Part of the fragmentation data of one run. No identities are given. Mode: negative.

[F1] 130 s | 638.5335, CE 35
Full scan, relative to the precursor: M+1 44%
LARGE (over 20%): m/z 338.2682
MEDIUM (5 to 20%): m/z 299.2580	300.2619
SMALL (up to 5%): m/z 294.2796	493.5961	618.5003

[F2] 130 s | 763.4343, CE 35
LARGE (over 20%): m/z 299.2579	441.1873	627.5198	717.5687	763.4333
MEDIUM (5 to 20%): m/z 89.9693	94.0856	94.9066	113.1201	138.8532	179.0045	259.1962	301.2018	319.2235	358.0165	383.3977

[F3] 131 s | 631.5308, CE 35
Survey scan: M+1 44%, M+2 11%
LARGE (over 20%): m/z 299.2575

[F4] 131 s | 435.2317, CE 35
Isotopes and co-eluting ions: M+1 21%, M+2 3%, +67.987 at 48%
LARGE (over 20%): m/z 112.9846	299.2574	367.2448
SMALL (up to 5%): m/z 152.9946	165.0394	167.0368	281.2468	314.8683	319.2233	321.2381

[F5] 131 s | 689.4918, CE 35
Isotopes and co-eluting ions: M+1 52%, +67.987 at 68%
LARGE (over 20%): m/z 299.2572	367.2440	621.5036
MEDIUM (5 to 20%): m/z 132.1358	135.0474	240.8778	301.3246	319.2252	462.2845	528.5149	553.3348	637.2418	643.3862	687.5668
SMALL (up to 5%): m/z 108.9651

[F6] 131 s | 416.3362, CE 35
LARGE (over 20%): m/z 84.0085	104.8971	105.9718	130.0867	179.1773	217.0696

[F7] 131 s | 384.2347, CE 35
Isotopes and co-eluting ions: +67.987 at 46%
LARGE (over 20%): m/z 74.0242	300.2600	338.2685
MEDIUM (5 to 20%): m/z 63.0251	94.0895	103.0185	195.0072	299.1964

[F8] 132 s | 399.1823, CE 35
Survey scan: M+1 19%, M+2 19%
LARGE (over 20%): m/z 116.9279	221.2025	344.9478	348.2732	362.0996	399.1832

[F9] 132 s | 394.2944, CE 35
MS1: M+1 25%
LARGE (over 20%): m/z 71.9935	92.0413	104.9144	104.9184	157.9148	232.8812	232.8980	293.3675

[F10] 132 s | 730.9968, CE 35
LARGE (over 20%): m/z 134.9876	462.2876	552.3384	594.3865	684.4379
MEDIUM (5 to 20%): m/z 100.9335	158.9754	186.9301	220.9878	228.8314	251.9731	254.9180	260.1689	311.6802	458.0470	458.8808	618.7123	687.6051

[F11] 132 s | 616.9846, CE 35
LARGE (over 20%): m/z 84.9900	480.2950	481.2972	570.3453
MEDIUM (5 to 20%): m/z 82.0469	105.0824	375.2368	405.6875	412.9301	462.2838	554.3125	571.3457

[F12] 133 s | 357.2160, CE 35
LARGE (over 20%): m/z 75.0538	79.0797	102.0442	111.9631	152.9014	164.8626	282.0691	357.2168

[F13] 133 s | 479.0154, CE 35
LARGE (over 20%): m/z 104.9009	117.9482	191.2064	193.2064	286.1465	312.9131	435.3829

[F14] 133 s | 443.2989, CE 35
LARGE (over 20%): m/z 102.9561	110.9749	112.9848	202.7651	238.9310	260.2049	262.1572	354.1676

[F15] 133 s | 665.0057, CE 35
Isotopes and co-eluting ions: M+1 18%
LARGE (over 20%): m/z 84.9901	87.0081	113.1158	172.8247	422.8234	429.9640	462.0252	545.2872	574.3586	580.6770

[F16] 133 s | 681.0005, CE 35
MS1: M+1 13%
LARGE (over 20%): m/z 84.9899	170.9899
MEDIUM (5 to 20%): m/z 350.0140	351.1493	487.0390	534.0086
SMALL (up to 5%): m/z 103.8731	135.1604	198.0779	199.9245	219.2710	229.2170	373.1216

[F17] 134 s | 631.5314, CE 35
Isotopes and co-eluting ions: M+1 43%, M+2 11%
LARGE (over 20%): m/z 299.2576
SMALL (up to 5%): m/z 151.8267	175.8342	297.2431	298.2454	309.1438	474.9558	476.9853

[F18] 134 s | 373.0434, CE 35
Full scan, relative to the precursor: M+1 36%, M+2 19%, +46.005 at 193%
LARGE (over 20%): m/z 75.0985	89.0209	91.0214	92.0066	174.8742	204.1649	210.8546	221.8925	225.0065	301.0063	357.0121	358.9904

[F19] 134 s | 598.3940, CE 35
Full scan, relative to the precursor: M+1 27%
LARGE (over 20%): m/z 299.2575
MEDIUM (5 to 20%): m/z 76.0012	267.8054	275.0638	342.3035	365.7190	423.1204	437.3825	516.8637
SMALL (up to 5%): m/z 183.0824

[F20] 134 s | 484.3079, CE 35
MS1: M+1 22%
LARGE (over 20%): m/z 299.2576
MEDIUM (5 to 20%): m/z 131.8476	268.1992	269.9287	352.1380

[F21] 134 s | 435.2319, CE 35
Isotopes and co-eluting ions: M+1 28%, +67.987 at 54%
LARGE (over 20%): m/z 112.9083	112.9850	152.9948	299.2575	367.2448
MEDIUM (5 to 20%): m/z 119.8402	156.0358	212.0180	253.0375

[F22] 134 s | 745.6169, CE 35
LARGE (over 20%): m/z 299.2573
MEDIUM (5 to 20%): m/z 104.8878	106.0978	110.0362	117.8483	129.1196	151.9002	220.2510	377.0730	404.2992	477.2583	605.3335	631.9121	712.0821

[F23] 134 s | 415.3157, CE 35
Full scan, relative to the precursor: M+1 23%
LARGE (over 20%): m/z 64.9608	75.8956	77.0542	84.0084	104.8755

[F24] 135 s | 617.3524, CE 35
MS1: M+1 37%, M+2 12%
LARGE (over 20%): m/z 480.2959	481.2971	571.3464
MEDIUM (5 to 20%): m/z 84.0778	84.9901	101.0481	117.0028	191.7813	200.8797	375.2379	376.2397	463.2880	555.3141	590.4778

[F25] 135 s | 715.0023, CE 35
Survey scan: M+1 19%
LARGE (over 20%): m/z 87.0085	104.9994	134.9875	400.4491	598.1762	699.6275
MEDIUM (5 to 20%): m/z 131.9145

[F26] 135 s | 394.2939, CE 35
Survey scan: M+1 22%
LARGE (over 20%): m/z 100.1243	173.2024	193.8893	195.8165	285.9552	360.2648	380.4557

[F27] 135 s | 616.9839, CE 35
LARGE (over 20%): m/z 480.2949	481.2972	570.3452
MEDIUM (5 to 20%): m/z 84.9901	125.0308	307.0359	307.8236	322.3683	339.3210	375.2372	462.2817	463.2852	571.3457

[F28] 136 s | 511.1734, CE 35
LARGE (over 20%): m/z 238.9302	315.0616	333.0717	465.1677
MEDIUM (5 to 20%): m/z 77.0898	90.0356	102.9560	104.9128	112.9848	163.9659	255.2148	297.1241	306.9167	388.4253	422.7635	458.9394

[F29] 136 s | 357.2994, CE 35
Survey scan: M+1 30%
LARGE (over 20%): m/z 300.1348	357.2992
MEDIUM (5 to 20%): m/z 75.0926	98.9088	321.3849

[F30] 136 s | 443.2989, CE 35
LARGE (over 20%): m/z 102.9561	238.9300	300.8719	309.6815
MEDIUM (5 to 20%): m/z 202.2483	224.7647

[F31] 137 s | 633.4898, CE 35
LARGE (over 20%): m/z 80.0374	81.0489	96.9576	144.1782	151.8124	170.8024	243.2888	300.9886	406.9104

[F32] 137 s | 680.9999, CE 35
LARGE (over 20%): m/z 84.9901	142.8464	167.1288	401.4144	434.2760	481.8708

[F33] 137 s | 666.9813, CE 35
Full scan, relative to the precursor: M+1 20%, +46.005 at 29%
LARGE (over 20%): m/z 114.9297	134.9867	174.9554	187.1293	283.2622	330.2227	367.1662	411.8071	494.9498	577.6994	599.3199

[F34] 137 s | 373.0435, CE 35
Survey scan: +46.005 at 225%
LARGE (over 20%): m/z 96.1243	213.0061	283.2415	327.2312	327.2890	357.0124
MEDIUM (5 to 20%): m/z 92.8883	104.9021	186.9808	214.8244	364.0799

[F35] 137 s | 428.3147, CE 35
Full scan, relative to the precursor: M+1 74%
LARGE (over 20%): m/z 164.0706	428.3154
MEDIUM (5 to 20%): m/z 93.9019	118.0410	125.9007	131.0976	147.0366	175.8493

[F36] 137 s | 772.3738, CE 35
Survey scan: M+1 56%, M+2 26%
LARGE (over 20%): m/z 100.9329	115.9199	121.9453	158.9744	188.2056	252.0233	378.8959	456.5534	462.2859	594.3808	726.4783	755.1828
MEDIUM (5 to 20%): m/z 102.0547	131.0428

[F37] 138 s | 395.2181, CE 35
LARGE (over 20%): m/z 104.8834	115.1468	122.9529	136.1418	174.9551	177.0460	282.1863	283.2427	323.8687	327.2311	370.2106	395.2175

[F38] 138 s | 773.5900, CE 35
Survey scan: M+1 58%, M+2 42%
LARGE (over 20%): m/z 158.9747	283.2415	327.2310	595.3829	709.4282	727.4407
MEDIUM (5 to 20%): m/z 100.9329	111.0718	140.1862	150.1422	277.1796	299.2475	451.7711	463.2841	625.0089	736.8401	742.0126	746.8403

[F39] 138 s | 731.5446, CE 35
LARGE (over 20%): m/z 100.9335	134.9875	283.2425	327.2336	462.2866	553.3401	595.3864	685.4379
MEDIUM (5 to 20%): m/z 132.0985	220.9871	245.0444	463.2887

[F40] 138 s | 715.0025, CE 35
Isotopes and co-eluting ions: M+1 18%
LARGE (over 20%): m/z 107.9723	112.9852	134.9873	224.2847	311.1109	359.0263	407.3385

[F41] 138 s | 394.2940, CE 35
LARGE (over 20%): m/z 173.4082
MEDIUM (5 to 20%): m/z 70.2008	85.5594	122.3329	176.5432	217.5025	244.8959	274.7396	360.2512

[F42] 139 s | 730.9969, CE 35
LARGE (over 20%): m/z 134.9875	462.2867	552.3375	594.3845	684.4364
MEDIUM (5 to 20%): m/z 115.9209	129.0586	161.9435	192.0128	254.9172	266.2892	441.4029	446.8556	486.5718

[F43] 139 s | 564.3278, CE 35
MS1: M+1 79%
LARGE (over 20%): m/z 116.9727	136.1341	168.8959	210.9728	279.2317	504.3083	522.9363	536.5526

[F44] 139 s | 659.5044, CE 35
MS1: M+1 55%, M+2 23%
LARGE (over 20%): m/z 111.1088	157.1227	171.1015	232.8562	327.2309	328.2334	415.0780	483.2963	615.3931

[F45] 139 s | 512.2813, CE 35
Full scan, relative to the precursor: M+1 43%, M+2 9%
LARGE (over 20%): m/z 283.2415	327.2312
MEDIUM (5 to 20%): m/z 100.9326	107.1300	272.9979	283.7017	333.0713	334.0726	466.1701	466.9535

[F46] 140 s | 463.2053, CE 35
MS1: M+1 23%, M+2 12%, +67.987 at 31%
LARGE (over 20%): m/z 112.9848	327.2307	395.2188
MEDIUM (5 to 20%): m/z 121.0988	141.0983	196.8142	251.1461	259.9294	281.3224	283.2402	357.2623	369.2701	406.2374	441.3383

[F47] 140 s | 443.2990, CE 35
LARGE (over 20%): m/z 102.9561	104.9664	112.9852	357.3890

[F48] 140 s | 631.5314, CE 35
LARGE (over 20%): m/z 299.2577
MEDIUM (5 to 20%): m/z 184.8102	196.2027	346.6800

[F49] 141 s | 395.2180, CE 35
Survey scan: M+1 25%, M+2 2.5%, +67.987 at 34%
LARGE (over 20%): m/z 283.2415	327.2310	395.2184
MEDIUM (5 to 20%): m/z 63.9427	63.9870	77.8876	100.0516	100.8525	104.9284	126.8743	203.2527	220.9336

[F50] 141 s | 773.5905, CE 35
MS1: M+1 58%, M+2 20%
LARGE (over 20%): m/z 283.2412	327.2308
MEDIUM (5 to 20%): m/z 100.9329	158.9744	277.1782	323.6679	463.2857	486.2561	595.3806	727.4362	733.2532
SMALL (up to 5%): m/z 115.9195	125.1120

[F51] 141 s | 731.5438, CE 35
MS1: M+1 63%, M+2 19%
LARGE (over 20%): m/z 283.2443	327.2335	463.2904	553.3403	685.4382
MEDIUM (5 to 20%): m/z 100.9330	115.9205	134.9874	158.9757	160.8123	378.7938	422.3746	446.9650	462.2872	542.2028	546.0577	595.3839	681.8878

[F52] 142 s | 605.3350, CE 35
LARGE (over 20%): m/z 112.9849	562.2296
MEDIUM (5 to 20%): m/z 75.0674	86.9351	228.9064	273.8907	364.7971	369.1745	369.4530	377.9527	430.1343	567.5323

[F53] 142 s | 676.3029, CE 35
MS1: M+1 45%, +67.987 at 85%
LARGE (over 20%): m/z 112.9849
MEDIUM (5 to 20%): m/z 79.9389	191.1682	212.0914	578.3499	594.4395

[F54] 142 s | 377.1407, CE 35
LARGE (over 20%): m/z 99.9250	104.9533	116.9278	377.1407
MEDIUM (5 to 20%): m/z 100.9331	139.1027	295.2269	331.2654	359.1301	364.3641

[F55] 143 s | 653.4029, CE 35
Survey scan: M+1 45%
LARGE (over 20%): m/z 257.1533	653.4037
MEDIUM (5 to 20%): m/z 277.1796
SMALL (up to 5%): m/z 94.1061	108.9653	231.1745	263.7274	279.7758	374.9858	387.3746	417.8800	632.3978

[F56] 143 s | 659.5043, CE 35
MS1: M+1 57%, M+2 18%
LARGE (over 20%): m/z 283.2417	327.2310	480.2953	481.2973	613.3934
MEDIUM (5 to 20%): m/z 375.2361	376.2382	463.2877
SMALL (up to 5%): m/z 102.0797	108.0599	126.0463	206.9721	223.0273	241.9376	290.1388	371.2509	522.7581

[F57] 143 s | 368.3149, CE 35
LARGE (over 20%): m/z 199.0443	224.0758	296.0968	324.0915
MEDIUM (5 to 20%): m/z 114.9508	130.0865	156.9974	179.0193	183.0499	231.2618	251.9977	252.1063	254.0502	258.9848	268.0659	368.3145

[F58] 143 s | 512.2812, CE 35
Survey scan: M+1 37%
LARGE (over 20%): m/z 283.2422	316.0639	327.2310	333.0744	334.0736	466.1686
MEDIUM (5 to 20%): m/z 87.0194	87.1077	139.9444	148.0952	155.0815	211.2183	318.0591

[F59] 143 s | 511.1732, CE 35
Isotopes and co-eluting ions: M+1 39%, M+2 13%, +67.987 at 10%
LARGE (over 20%): m/z 102.9562	315.0608	333.0716	465.1680
MEDIUM (5 to 20%): m/z 112.9847	210.0040	225.9993	238.9306	265.8981	283.2629

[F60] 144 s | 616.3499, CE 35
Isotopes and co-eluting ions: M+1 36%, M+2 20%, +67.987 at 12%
LARGE (over 20%): m/z 480.2944	481.2974	571.3467
MEDIUM (5 to 20%): m/z 90.9249	153.9524	164.9321	220.7758	251.2136	260.2235	267.7630	375.2375	376.2399	463.2855	555.3162

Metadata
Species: Homo sapiens
Acquired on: Obitrap ID-X Tribrid
Sample: method: HILIC, negative ESI, metabolomics; time: 2-10 days (fresh, pre-placement); decomposition stage: Fresh; clinical group: deceased body donor; material: tibial bone
Project: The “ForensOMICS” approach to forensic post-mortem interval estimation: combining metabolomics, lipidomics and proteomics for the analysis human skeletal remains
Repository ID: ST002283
